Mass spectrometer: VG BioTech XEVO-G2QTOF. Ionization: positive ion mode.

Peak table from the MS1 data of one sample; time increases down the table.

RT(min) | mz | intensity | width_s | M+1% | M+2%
2.48 | 749.164 | 1.6e2 | 5 | - | -
2.49 | 518.129 | 4.2e2 | 6 | - | -
2.49 | 689.174 | 4.2e2 | 4 | 56 | -
2.49 | 186.958 | 3.0e2 | 6 | - | -
2.49 | 189.124 | 2.8e2 | 4 | - | -
2.49 | 354.095 | 2.7e2 | 4 | - | -
2.49 | 181.053 | 2.2e2 | 5 | - | -
2.49 | 393.053 | 2.1e2 | 4 | - | -
2.49 | 660.179 | 1.9e2 | 5 | - | -
2.49 | 763.120 | 1.6e2 | 3 | - | -
2.49 | 408.016 | 1.5e2 | 5 | - | -
2.49 | 449.110 | 1.4e2 | 4 | - | -
2.49 | 370.088 | 1.4e2 | 4 | - | -
2.52 | 199.989 | 1.9e2 | 8 | - | -
2.52 | 382.061 | 1.8e2 | 3 | - | -
2.52 | 157.049 | 1.7e2 | 5 | - | -
2.52 | 111.985 | 1.6e2 | 5 | - | -
2.52 | 747.145 | 1.6e2 | 8 | - | -
2.53 | 179.034 | 3.4e2 | 5 | - | -
2.53 | 705.189 | 1.8e2 | 6 | - | -
2.53 | 169.085 | 1.5e2 | 3 | - | -
2.53 | 147.930 | 1.3e2 | 6 | - | -
2.54 | 146.117 | 3.5e2 | 4 | - | -
2.54 | 148.060 | 2.7e2 | 10 | - | -
2.55 | 158.002 | 3.8e2 | 19 | - | -
2.55 | 707.164 | 2.6e2 | 2 | - | -
2.55 | 397.193 | 2.5e2 | 1 | - | -
2.55 | 98.983 | 2.2e2 | 4 | - | -
2.55 | 146.120 | 1.5e2 | 3 | - | -
2.55 | 171.149 | 1.4e2 | 6 | - | -
2.55 | 251.137 | 1.3e2 | 1 | - | -
2.55 | 153.090 | 1.4e2 | 5 | - | -
2.56 | 355.108 | 1.8e2 | 2 | - | -
2.56 | 105.069 | 2.2e2 | 3 | - | -
2.57 | 166.088 | 3.8e2 | 2 | - | -
2.57 | 335.111 | 2.0e2 | 3 | - | -
2.57 | 207.044 | 1.8e2 | 2 | - | -
2.57 | 115.077 | 1.9e2 | 3 | - | -
2.57 | 89.507 | 1.6e2 | 5 | - | -
2.57 | 135.099 | 1.4e2 | 3 | - | -
2.58 | 139.041 | 3.4e2 | 2 | - | -
2.58 | 515.106 | 1.8e2 | 2 | - | -
2.58 | 102.014 | 1.7e2 | 2 | - | -
2.59 | 110.018 | 3.8e2 | 2 | - | -
2.59 | 342.208 | 1.3e2 | 2 | - | -
2.59 | 153.127 | 1.8e2 | 8 | - | -
2.59 | 112.015 | 1.7e2 | 3 | - | -
2.59 | 122.096 | 1.6e2 | 3 | - | -
2.60 | 113.059 | 1.9e2 | 4 | - | -
2.60 | 251.138 | 1.5e2 | 1 | - | -
2.60 | 169.978 | 3.9e2 | 24 | - | -
2.61 | 171.995 | 2.8e2 | 5 | - | -
2.61 | 705.170 | 2.0e2 | 3 | - | -
2.61 | 120.080 | 1.8e2 | 1 | - | -
2.61 | 169.086 | 1.6e2 | 2 | - | -
2.61 | 111.984 | 1.3e2 | 6 | - | -
2.61 | 186.954 | 4.1e2 | 9 | - | -
2.62 | 186.958 | 2.7e2 | 2 | - | -
2.62 | 710.194 | 1.5e2 | 11 | - | -
2.62 | 111.019 | 4.2e2 | 6 | - | -
2.62 | 184.987 | 2.4e2 | 2 | - | -
2.62 | 166.084 | 1.8e2 | 5 | - | -
2.62 | 149.929 | 1.6e2 | 3 | - | -
2.63 | 154.989 | 1.8e2 | 2 | - | -
2.63 | 325.076 | 1.6e2 | 3 | - | -
2.63 | 517.139 | 4.2e2 | 10 | - | -
2.63 | 202.953 | 4.0e2 | 4 | - | -
2.64 | 229.158 | 3.0e2 | 2 | - | -
2.64 | 115.074 | 2.8e2 | 2 | - | -
2.64 | 325.070 | 2.6e2 | 2 | - | -
2.65 | 130.049 | 1.9e2 | 2 | - | -
2.65 | 129.052 | 1.6e2 | 2 | - | -
2.65 | 157.048 | 3.8e2 | 7 | - | -
2.65 | 761.096 | 3.6e2 | 4 | - | -
2.65 | 193.066 | 3.4e2 | 6 | - | -
2.65 | 193.076 | 3.4e2 | 7 | - | -
2.65 | 139.039 | 3.1e2 | 5 | - | -
2.65 | 175.056 | 2.2e2 | 5 | - | -
2.65 | 111.043 | 1.3e2 | 6 | - | -
2.69 | 601.098 | 2.6e2 | 7 | 39 | -
2.69 | 761.127 | 1.5e2 | 5 | - | -
2.69 | 117.033 | 1.4e2 | 6 | - | -
2.71 | 1114.192 | 3.8e2 | 7 | - | -
2.71 | 601.080 | 3.7e2 | 8 | - | -
2.71 | 177.056 | 2.3e2 | 5 | - | -
2.71 | 394.073 | 2.1e2 | 6 | - | -
2.71 | 516.115 | 2.1e2 | 7 | - | -
2.71 | 1061.270 | 2.0e2 | 7 | - | -
2.71 | 1087.248 | 1.8e2 | 4 | - | -
2.71 | 747.149 | 1.8e2 | 8 | - | -
2.71 | 398.154 | 1.3e2 | 7 | - | -
2.72 | 709.204 | 2.8e2 | 12 | - | -
2.72 | 551.133 | 2.0e2 | 8 | 63 | -
2.74 | 307.078 | 3.8e2 | 7 | - | -
2.74 | 551.117 | 2.1e2 | 5 | - | -
2.76 | 449.210 | 2.0e2 | 6 | - | -
2.77 | 178.024 | 2.0e2 | 4 | - | -
2.77 | 134.035 | 2.0e2 | 11 | - | -
2.77 | 395.053 | 1.9e2 | 11 | - | -
2.77 | 408.004 | 1.9e2 | 4 | - | -
2.77 | 447.120 | 1.4e2 | 8 | - | -
2.78 | 394.067 | 2.3e2 | 5 | - | -
2.78 | 351.071 | 1.2e2 | 8 | - | -
2.79 | 158.004 | 3.6e2 | 4 | - | -
2.79 | 288.011 | 2.0e2 | 6 | - | -
2.79 | 147.931 | 1.6e2 | 10 | - | -
2.79 | 308.083 | 1.4e2 | 8 | - | -
2.82 | 146.060 | 3.2e2 | 5 | - | -
2.82 | 98.982 | 1.4e2 | 5 | - | -
2.83 | 206.095 | 3.4e2 | 5 | - | -
2.83 | 137.060 | 2.1e2 | 6 | - | -
2.85 | 158.078 | 2.2e2 | 3 | - | -
2.85 | 308.097 | 2.1e2 | 6 | - | -
2.86 | 308.089 | 2.2e2 | 4 | - | -
2.86 | 130.007 | 1.8e2 | 11 | - | -
2.86 | 174.091 | 1.5e2 | 8 | - | -
2.87 | 158.001 | 3.3e2 | 4 | - | -
2.87 | 190.087 | 2.9e2 | 18 | - | -
2.87 | 111.020 | 2.8e2 | 5 | - | -
2.87 | 182.988 | 2.7e2 | 6 | - | -
2.87 | 127.074 | 1.6e2 | 4 | - | -
2.87 | 112.016 | 1.4e2 | 3 | - | -
2.87 | 110.019 | 3.7e2 | 7 | - | -
2.87 | 356.119 | 1.3e2 | 3 | - | -
2.88 | 113.060 | 1.3e2 | 3 | - | -
2.90 | 128.953 | 4.1e2 | 7 | - | -
2.90 | 177.056 | 2.8e2 | 7 | - | -
2.90 | 169.086 | 1.8e2 | 6 | - | -
2.90 | 283.176 | 1.7e2 | 3 | - | -
2.90 | 321.137 | 1.6e2 | 3 | - | -
2.91 | 202.950 | 3.2e2 | 8 | - | -
2.91 | 811.160 | 1.5e2 | 5 | - | -
2.91 | 307.081 | 1.4e2 | 7 | - | -
2.92 | 611.164 | 3.0e2 | 3 | - | -
2.92 | 517.138 | 2.6e2 | 6 | - | -
2.92 | 188.958 | 1.4e2 | 5 | - | -
2.96 | 515.119 | 3.0e2 | 5 | - | -
2.97 | 186.955 | 2.9e2 | 8 | - | -
2.98 | 172.075 | 2.8e2 | 14 | - | -
2.98 | 393.063 | 1.8e2 | 3 | - | -
2.99 | 111.985 | 1.6e2 | 2 | - | -
2.99 | 98.984 | 1.8e2 | 5 | - | -
2.99 | 120.083 | 1.8e2 | 4 | - | -
2.99 | 188.076 | 1.7e2 | 3 | - | -
3.00 | 355.109 | 2.8e2 | 3 | - | -
3.00 | 138.054 | 1.3e2 | 3 | - | -
3.01 | 154.990 | 1.9e2 | 9 | - | -
3.01 | 182.985 | 2.9e2 | 26 | - | -
3.01 | 171.992 | 1.8e2 | 14 | - | -
3.01 | 354.085 | 1.8e2 | 3 | - | -
3.01 | 120.078 | 1.7e2 | 5 | - | -
3.01 | 151.075 | 1.7e2 | 7 | - | -
3.01 | 143.040 | 1.3e2 | 4 | - | -
3.02 | 148.061 | 2.1e2 | 2 | - | -
3.02 | 89.507 | 1.5e2 | 4 | - | -
3.03 | 130.158 | 3.1e2 | 4 | - | -
3.03 | 207.063 | 1.7e2 | 5 | - | -
3.04 | 795.171 | 3.8e2 | 5 | - | -
3.04 | 405.129 | 3.8e2 | 2 | - | -
3.04 | 179.034 | 2.5e2 | 6 | - | -
3.04 | 325.041 | 2.2e2 | 6 | - | -
3.04 | 202.958 | 1.6e2 | 4 | - | -
3.04 | 340.105 | 1.3e2 | 5 | - | -
3.05 | 612.159 | 4.2e2 | 12 | - | -
3.05 | 308.091 | 1.5e2 | 7 | - | -
3.05 | 172.081 | 1.4e2 | 8 | - | -
3.06 | 353.087 | 2.9e2 | 10 | - | -
3.06 | 287.055 | 2.4e2 | 5 | - | -
3.06 | 153.129 | 2.4e2 | 7 | - | -
3.06 | 325.051 | 2.3e2 | 7 | - | -
3.06 | 225.086 | 1.9e2 | 6 | - | -
3.06 | 149.930 | 1.4e2 | 11 | - | -
3.09 | 354.098 | 3.1e2 | 4 | - | -
3.09 | 175.147 | 2.2e2 | 5 | - | -
3.09 | 454.015 | 1.8e2 | 5 | - | -
3.09 | 141.955 | 1.8e2 | 6 | - | -
3.09 | 156.963 | 1.7e2 | 7 | - | -
3.10 | 186.958 | 3.9e2 | 6 | - | -
3.10 | 130.049 | 2.1e2 | 8 | - | -
3.11 | 393.072 | 3.3e2 | 4 | - | -
3.11 | 353.097 | 1.9e2 | 5 | - | -
3.13 | 166.062 | 1.6e2 | 6 | - | -
3.14 | 380.018 | 2.8e2 | 3 | - | -
3.14 | 148.059 | 2.3e2 | 3 | - | -
3.14 | 426.231 | 1.3e2 | 3 | - | -
3.15 | 760.211 | 3.0e2 | 4 | - | -
3.15 | 184.985 | 1.6e2 | 5 | - | -
3.15 | 796.172 | 1.6e2 | 4 | - | -
3.16 | 419.124 | 2.3e2 | 3 | - | -
3.16 | 811.143 | 1.6e2 | 3 | - | -
3.17 | 319.116 | 3.0e2 | 2 | - | -
3.17 | 145.050 | 2.0e2 | 7 | - | -
3.18 | 406.071 | 2.0e2 | 4 | - | -
3.18 | 149.933 | 1.6e2 | 5 | - | -
3.23 | 141.957 | 2.6e2 | 6 | - | -
3.23 | 169.978 | 2.2e2 | 5 | - | -
3.23 | 468.034 | 1.8e2 | 5 | - | -
3.24 | 288.020 | 3.5e2 | 6 | - | -
3.24 | 319.134 | 3.3e2 | 4 | - | -
3.24 | 308.088 | 1.6e2 | 8 | - | -
